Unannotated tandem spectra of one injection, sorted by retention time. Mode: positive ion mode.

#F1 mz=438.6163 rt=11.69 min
strong (>30%): 158.9648 179.0385 213.0152 228.2272 242.9268 260.8737 269.2145 281.2023 301.1725 304.8971 321.8552 333.2957 342.2068 350.3523 371.1641 371.2156 372.1586 373.1771 373.3116 435.4250 436.2198 436.4816

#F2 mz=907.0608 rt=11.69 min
strong (>30%): 226.9518
medium (5-30%): 90.9755 158.9652 227.9617 242.9175 362.9261 382.2838 430.9087 472.3315 494.5590 494.5939 498.9060 522.3275 566.8942 567.8848 634.8726 691.4571 702.8708 703.8599 703.8968 770.8512 783.0226

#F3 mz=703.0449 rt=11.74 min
strong (>30%): 158.9638 226.9514 362.9291 430.9157
medium (5-30%): 227.9526 228.9539 235.0891 289.0982 345.1647 364.9282 431.9065 432.9200 498.9063 527.8116 566.8864 698.4798 698.9874 699.4901 699.9680 700.4827 700.6954 700.7712

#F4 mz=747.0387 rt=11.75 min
strong (>30%): 709.3782 710.3805
medium (5-30%): 158.9641 207.0261 226.9503 388.8548 415.8913 425.0670 430.9104 442.8685 472.8995 473.9409 475.3020 494.5670 511.9338 570.8847 683.4380 694.3582 708.3902 711.3826 744.5510 744.8283

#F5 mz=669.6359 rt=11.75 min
strong (>30%): 226.9498 362.9252 430.9159
medium (5-30%): 116.0557 158.9647 174.1600 227.0052 227.9548 251.1227 311.2952 319.2259 368.3914 425.0014 431.9205 431.9680 498.9005 499.9011 539.3892 566.8936 597.0006 634.8713 667.7123

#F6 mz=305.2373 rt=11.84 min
strong (>30%): 65.9221 113.0596 199.1750 201.1060 238.9060 249.7596 272.1542 273.9922 303.1583

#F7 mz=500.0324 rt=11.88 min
strong (>30%): 158.9637 226.9514 496.5710 497.5746
medium (5-30%): 90.9754 140.9639 144.9390 179.1075 184.8920 185.8916 227.9542 271.3272 294.9393 300.8764 332.3261 352.1716 362.9248 364.9232 442.2113 457.3215 497.3086 498.5260

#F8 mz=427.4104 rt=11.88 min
strong (>30%): 226.9494
medium (5-30%): 158.9629 242.2943 245.7693 311.2853 318.9841 331.1917 358.9535 362.2344 362.9289 385.2339 386.2304 388.2508 425.1895 425.2188
weak (<5%): 425.2811

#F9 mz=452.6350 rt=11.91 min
strong (>30%): 165.1269 178.1556 214.2569 218.9215 226.9512 254.2849 255.2926 256.2536 261.0242 264.2232 292.2933 311.2494 336.9379 382.9570 384.9922 385.2421 413.1935 422.3069 436.3276 436.5064 450.1972 450.2394

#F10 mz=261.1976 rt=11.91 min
strong (>30%): 178.9882 188.9835 219.1100 241.8766 259.1084 259.2147 259.2815

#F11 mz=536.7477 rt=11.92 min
strong (>30%): 135.0530 158.9648 226.9521 268.8554 270.3124 280.2987 284.2972 284.3302 285.3278 310.3514 338.3748 388.9336 467.4066 470.9917 489.8263 492.5515 498.9175 533.4403 533.8126 533.8448 534.3076 534.5647

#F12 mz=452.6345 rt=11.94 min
strong (>30%): 212.2377 226.9512 227.9087 242.2823 252.8665 263.1410 265.1783 302.1725 342.7665 366.4011 369.1751 369.8445 370.8247 377.1698 385.1780 394.2136 400.0900 405.9377 407.7076 413.2701 419.2420 449.3366

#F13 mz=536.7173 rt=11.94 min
strong (>30%): 140.0255 226.9513 265.9616 268.2979 270.3130 284.2985 304.7825 308.3219 330.1357 336.7993 469.3310 471.9597 495.2402 497.3945 501.1557 507.2856 533.3321 533.5625 534.4461 534.5600 534.8293 536.7222

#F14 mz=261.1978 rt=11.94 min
strong (>30%): 190.9784 259.0809 259.1572 259.1796 259.2878

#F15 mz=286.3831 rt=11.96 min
strong (>30%): 95.0647 146.1130 216.9244 247.0815 284.2969 284.3343
medium (5-30%): 117.0698 144.0090 217.1254 234.2177 267.1683 268.2915

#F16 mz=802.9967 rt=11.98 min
strong (>30%): 226.9520
medium (5-30%): 158.9629 195.2104 228.9553 241.1378 242.9332 362.9270 430.9129 442.2958 461.3521 498.9019 522.5894 524.2575 566.8784 626.4376 634.8831 657.4745 711.0841 738.9796 800.4878 800.7101 800.7607

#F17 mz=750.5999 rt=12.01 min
strong (>30%): 709.3796 710.3812 711.3765 746.8419
medium (5-30%): 118.1247 158.9646 226.9508 277.9383 341.2059 407.3575 430.9267 522.5905 524.5892 531.8602 679.5475 688.9524 693.3510 694.3409 712.3842 747.5187 747.8476 748.8536

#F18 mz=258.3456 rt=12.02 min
strong (>30%): 113.0575 131.9653 132.9867 142.1689 160.1131 188.9724 256.3005

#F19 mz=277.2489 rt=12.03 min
strong (>30%): 177.1294 179.9635 231.1431 231.9849 275.1078 275.1692

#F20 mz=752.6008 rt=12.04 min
strong (>30%): 709.3804 710.3809 711.3795 712.3821
medium (5-30%): 185.1276 216.9234 226.9525 311.2075 362.9248 414.9104 433.9082 457.8755 653.3177 693.3442 711.4834 713.2502 713.3801 714.3826 749.5011 749.8446 750.5052 750.8776

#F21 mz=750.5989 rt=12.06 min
strong (>30%): 226.9518 709.3815 710.3783 711.3796 712.3827 747.8520
medium (5-30%): 158.9649 218.9277 320.8674 430.9143 447.8914 493.3251 498.8942 531.4391 566.6198 566.8993 667.8669 693.3347 713.3801 746.8406 747.5825 748.8625

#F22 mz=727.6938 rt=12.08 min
strong (>30%): 685.4324 686.4425
medium (5-30%): 158.9607 176.9362 226.9508 267.2723 295.1168 320.8589 362.9263 422.8798 554.3627 597.0207 673.2507 678.8017 681.4773 683.4752 687.4392 725.0362 725.4149 725.5287 725.9995 727.6938

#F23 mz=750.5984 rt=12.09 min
strong (>30%): 709.3801 710.3826 711.3802
medium (5-30%): 198.9560 226.9501 249.1593 320.8600 362.9623 430.9208 466.5604 494.5646 522.5980 587.1297 655.3002 666.8231 693.3455 710.5219 712.3799 713.4219 746.8530 747.8503 748.8512

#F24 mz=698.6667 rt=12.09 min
strong (>30%): 226.9514 430.9135 566.8850
medium (5-30%): 158.9647 278.8981 294.9373 302.1136 311.2999 357.1424 362.9224 391.1342 473.4391 498.9002 529.3401 549.4594 583.8655 620.3765 631.6171 634.8765 641.1236 654.9919 694.9408

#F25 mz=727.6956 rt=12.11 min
strong (>30%): 685.4346 686.4360
medium (5-30%): 234.0989 252.8805 252.9868 256.9645 320.8655 362.9345 410.1941 430.9055 487.3372 522.8141 525.3969 539.3898 586.8453 666.0322 685.5732 698.4701 698.9802 719.9934 725.0249 725.3997

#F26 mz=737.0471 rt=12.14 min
strong (>30%): 158.9645 226.9498 430.9126
medium (5-30%): 294.9407 354.1013 362.9229 431.6754 431.9225 466.9673 467.2210 494.5689 495.5678 498.8985 522.6000 536.9479 552.9862 566.8837 624.0938 667.5322 732.8334 733.5572 735.4862

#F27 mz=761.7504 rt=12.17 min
strong (>30%): 157.0042 158.9627 211.2042 216.9274 222.0890 226.9508 235.0894 294.9358 352.7624 354.9782 488.8608 494.5778 503.0195 522.5909 557.1258 625.5912 696.9830 720.4743 727.5071 728.0143 728.5110 757.5936

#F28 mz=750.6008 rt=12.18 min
strong (>30%): 709.3822 710.3851 711.3812
medium (5-30%): 712.3829
weak (<5%): 713.3856 746.8434

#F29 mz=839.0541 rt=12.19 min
strong (>30%): 226.9514 430.9148 566.8923 634.8745 702.8660
medium (5-30%): 158.9650 191.1069 222.2494 302.2248 362.9257 430.1990 453.2767 476.7923 498.9030 499.9144 511.8586 567.8932 568.8969 570.9908 703.8732 704.8695 770.8492

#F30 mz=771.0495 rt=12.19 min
strong (>30%): 226.9506 430.9154 498.9031
medium (5-30%): 158.9611 227.9557 228.9826 265.9623 273.2256 360.9415 362.9262 363.9244 417.0071 432.9235 466.5400 473.0765 493.0427 566.8917 634.8746 701.5718 702.8571 767.5081 767.5814

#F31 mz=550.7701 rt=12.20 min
strong (>30%): 160.1287 185.1468 257.2648 261.9743 270.2410 282.3133 282.9705 298.2716 311.2816 320.3439 322.3484 348.3594 357.1336 424.3997 457.9399 481.2644 498.9051 534.6276 547.2796 548.4689 548.5780 549.2576

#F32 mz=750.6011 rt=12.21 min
strong (>30%): 709.3815 710.3854 711.3810
medium (5-30%): 693.3515 712.3831 713.3865
weak (<5%): 695.3486

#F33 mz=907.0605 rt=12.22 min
strong (>30%): 226.9510 362.9276
medium (5-30%): 129.0607 158.9660 226.1312 227.9540 228.9581 273.1565 420.8818 430.9119 498.8827 498.8980 522.6031 566.8932 573.8231 624.8206 634.8738 636.9095 702.8625 770.8569 838.8445 902.5757

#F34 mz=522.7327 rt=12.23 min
strong (>30%): 270.3156 520.5824

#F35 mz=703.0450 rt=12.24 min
strong (>30%): 158.9627 226.9505 362.9250 430.9133
medium (5-30%): 289.0992 294.9359 345.1625 363.9380 401.2259 402.2225 417.1970 431.9133 498.9014 498.9585 566.8922 634.8728 670.4821 698.9742 699.4090 699.9826 700.6604 701.4007

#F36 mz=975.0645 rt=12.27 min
strong (>30%): 226.9514 362.9244 702.8624
medium (5-30%): 158.9596 227.9552 292.9472 294.9396 315.1212 316.1093 430.9156 494.5634 495.5668 498.8994 522.6003 566.8956 634.8773 639.3571 703.8872 717.6148 770.8511 838.8404 893.8156

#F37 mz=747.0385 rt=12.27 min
strong (>30%): 709.3813 710.3837
medium (5-30%): 711.3816
weak (<5%): 693.3495

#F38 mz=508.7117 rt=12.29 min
strong (>30%): 108.0866 158.9623 181.1934 226.9480 242.2791 242.9206 284.3272 304.9944 371.1606 373.4308 390.7015 394.8063 422.3807 437.2260 438.1904 446.8894 464.5198 466.4988 492.5513 505.5367 506.5308 506.5618

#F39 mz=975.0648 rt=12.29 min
strong (>30%): 226.9504 362.9272 430.9149 838.8294
medium (5-30%): 158.9656 268.9991 296.9174 311.2265 311.2557 312.2683 314.1487 314.3369 315.1052 315.1581 498.8948 557.8066 566.8943 686.4382 702.8652 770.8528 872.8257 907.3210

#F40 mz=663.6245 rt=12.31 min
strong (>30%): 226.9510 362.9269 439.2027 495.2659 607.3855 608.3940 661.4592
medium (5-30%): 158.9634 327.0825 383.1357 430.9127 440.2078 441.2174 456.8391 496.2664 497.2762 498.8987 551.3258 552.3269 553.0610 553.3264 610.3862

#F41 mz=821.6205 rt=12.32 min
strong (>30%): 685.4338 686.4357
medium (5-30%): 120.0660 134.0859 156.1142 158.1580 158.9633 159.9673 162.1187 167.1246 226.9532 243.9481 278.1476 362.9250 430.9041 488.3258 498.9027 687.4444 702.8599 709.9856 786.0428 819.4681

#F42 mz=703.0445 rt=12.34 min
strong (>30%): 158.9643 226.9513 362.9257 430.9140 498.9008 663.4526 701.4095
medium (5-30%): 147.1182 289.1015 294.9389 345.1591 363.9363 401.2241 431.9138 439.2063 495.2654 551.3233 566.8873 607.3892 634.8771 698.9868 699.9929

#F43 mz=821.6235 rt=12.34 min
strong (>30%): 685.4374 686.4427
medium (5-30%): 155.1300 157.0864 158.0280 159.0903 161.1076 226.9497 252.8792 264.9322 305.1786 352.9081 494.5851 609.7280 657.3824 686.5888 686.6354 687.4390 688.4343 711.3757 757.0458 819.5681

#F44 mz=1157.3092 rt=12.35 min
strong (>30%): 494.5668 495.5716 498.9017
medium (5-30%): 158.9648 226.9504 268.9665 294.9494 352.9043 362.9240 364.9286 430.9068 445.7714 466.2325 491.4925 493.5610 496.5675 515.9264 560.3473 594.8108 613.0341 983.2977 1154.7762

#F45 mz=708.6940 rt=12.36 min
strong (>30%): 495.2639 551.3271 663.4533 664.4541
medium (5-30%): 226.9514 383.1392 439.2010 496.2667 552.3299 607.3882 608.3932 665.4570 705.4260
weak (<5%): 440.2063 666.4627

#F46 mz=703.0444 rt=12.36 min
strong (>30%): 158.9648 226.9501 345.1587 362.9220 430.9123 495.2612 498.9041 566.8873 663.4526 701.4060
medium (5-30%): 147.1164 159.9695 227.9528 289.0947 294.9396 322.2723 401.2277 417.1903 431.9158 607.3837 634.8732 685.4360

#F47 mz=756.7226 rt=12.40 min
strong (>30%): 711.3775 712.3809
medium (5-30%): 158.9603 226.9507 430.9152 685.4332 686.4380 687.4465 713.3832 714.3835 753.4086
weak (<5%): 320.8808 428.2271 443.3037 515.8770 544.8878 691.9267 696.3538 715.3840 753.5413 754.4211 754.6479

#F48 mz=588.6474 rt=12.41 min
strong (>30%): 226.9533 249.1753 252.8794 265.9762 281.2927 284.3040 288.1719 309.3222 342.1777 359.1442 364.9327 388.8531 419.1202 430.9038 456.8546 472.9116 523.6931 541.4255 555.3456 570.0733 586.4266 586.5070

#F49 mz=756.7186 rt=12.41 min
strong (>30%): 712.3822
medium (5-30%): 226.9516 685.4349 686.4381 711.3782 713.3884 714.3842 753.4131 754.4233
weak (<5%): 294.9497 301.2016 362.9257 377.2010 430.9092 687.4431

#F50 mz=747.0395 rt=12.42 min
strong (>30%): 709.3810 710.3850
medium (5-30%): 711.3788
weak (<5%): 693.3519

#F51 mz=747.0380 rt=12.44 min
strong (>30%): 709.3813 710.3840
medium (5-30%): 711.3799
weak (<5%): 693.3518

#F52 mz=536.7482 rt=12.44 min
strong (>30%): 133.1089 226.9525 282.3206 520.5729 534.5607
medium (5-30%): 133.0836 158.9638 268.2953 289.1290 296.3425 301.1833 454.7823 466.6763 479.5338 494.5290 500.9164 505.7687 516.5469 520.5432 521.5560 533.3840 533.4235

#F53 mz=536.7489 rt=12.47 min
strong (>30%): 135.0511 158.9695 165.0149 226.9517 243.1540 243.2564 265.9647 280.2996 284.2950 285.2975 305.1760 430.9097 453.7921 456.8384 494.5327 495.5294 498.9102 520.5433 534.2466 534.3293 534.5644 534.8562

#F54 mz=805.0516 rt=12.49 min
strong (>30%): 146.1171 226.9508 362.9251 430.9181
medium (5-30%): 146.1444 158.9634 300.9359 415.2717 437.1892 498.9048 523.5974 530.8389 537.9083 566.8855 568.8959 634.8801 665.9304 669.9053 695.7551 734.5895 734.8115 735.4880

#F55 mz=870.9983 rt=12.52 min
strong (>30%): 227.0091 363.0200
medium (5-30%): 127.9073 156.0885 159.0095 228.0155 273.2134 283.1937 295.0102 349.2552 431.0242 495.7133 499.0302 558.9945 567.0330 568.8804 678.0281 727.0469 800.7866 830.5025 867.7729 871.0061

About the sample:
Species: Cyanobacteria
MS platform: maXis
Preparation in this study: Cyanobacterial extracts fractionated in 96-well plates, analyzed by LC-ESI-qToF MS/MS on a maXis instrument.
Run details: method: LC-ESI-qToF MS/MS, maXis
Study: Cyanobacteria
